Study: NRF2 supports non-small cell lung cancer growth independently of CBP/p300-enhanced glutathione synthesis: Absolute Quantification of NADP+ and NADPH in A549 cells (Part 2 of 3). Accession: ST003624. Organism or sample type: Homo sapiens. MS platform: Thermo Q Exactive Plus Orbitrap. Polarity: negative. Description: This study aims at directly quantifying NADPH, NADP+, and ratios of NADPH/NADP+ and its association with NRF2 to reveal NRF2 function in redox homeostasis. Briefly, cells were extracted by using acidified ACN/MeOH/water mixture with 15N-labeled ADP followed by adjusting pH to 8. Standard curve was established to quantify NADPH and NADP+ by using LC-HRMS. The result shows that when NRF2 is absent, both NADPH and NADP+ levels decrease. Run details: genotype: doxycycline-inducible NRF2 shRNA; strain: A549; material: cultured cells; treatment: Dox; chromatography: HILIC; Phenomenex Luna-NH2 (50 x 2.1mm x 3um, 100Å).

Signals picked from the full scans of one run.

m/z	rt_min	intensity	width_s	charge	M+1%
555.355	0.73	1.4e5	9	-	-
557.036	0.73	1.3e5	5	-	-
279.990	0.73	1.2e5	2	-	-
539.359	0.73	1.2e5	2	-	-
295.053	0.74	1.4e6	7	1	14
377.056	0.74	9.6e5	8	-	-
560.991	0.74	5.8e5	7	-	-
299.098	0.74	4.9e5	5	-	-
475.033	0.74	3.7e5	5	-	-
606.942	0.74	3.6e5	20	-	-
350.045	0.74	3.4e5	4	-	-
268.041	0.74	3.4e5	6	-	-
127.007	0.74	2.4e5	7	-	-
124.012	0.74	2.4e5	5	-	-
278.154	0.74	2.3e5	5	-	-
393.030	0.74	2.1e5	8	-	-
265.048	0.74	1.8e5	5	-	-
442.271	0.74	1.6e5	6	-	-
479.990	0.74	1.4e5	9	-	-
591.972	0.74	1.2e5	4	-	-
459.059	0.75	7.8e5	8	-	-
235.031	0.75	3.3e5	6	-	-
278.043	0.75	2.6e5	6	-	-
311.027	0.75	2.5e5	5	-	-
454.271	0.75	2.2e5	6	-	-
436.279	0.75	1.5e5	3	-	-
74.025	0.75	1.7e6	3	-	-
683.268	0.75	2.7e5	6	-	-
475.307	0.75	2.7e5	8	-	-
126.012	0.75	2.7e5	8	-	-
428.977	0.75	2.5e5	17	-	-
434.300	0.75	2.1e5	6	-	-
125.005	0.75	2.0e5	9	-	-
292.966	0.75	1.9e5	6	-	-
274.132	0.75	1.1e5	4	-	-
227.101	0.76	4.6e5	5	-	-
113.036	0.76	4.5e5	11	-	-
450.294	0.76	2.0e5	8	-	-
115.040	0.76	1.8e5	14	-	-
101.072	0.76	1.5e5	4	-	-
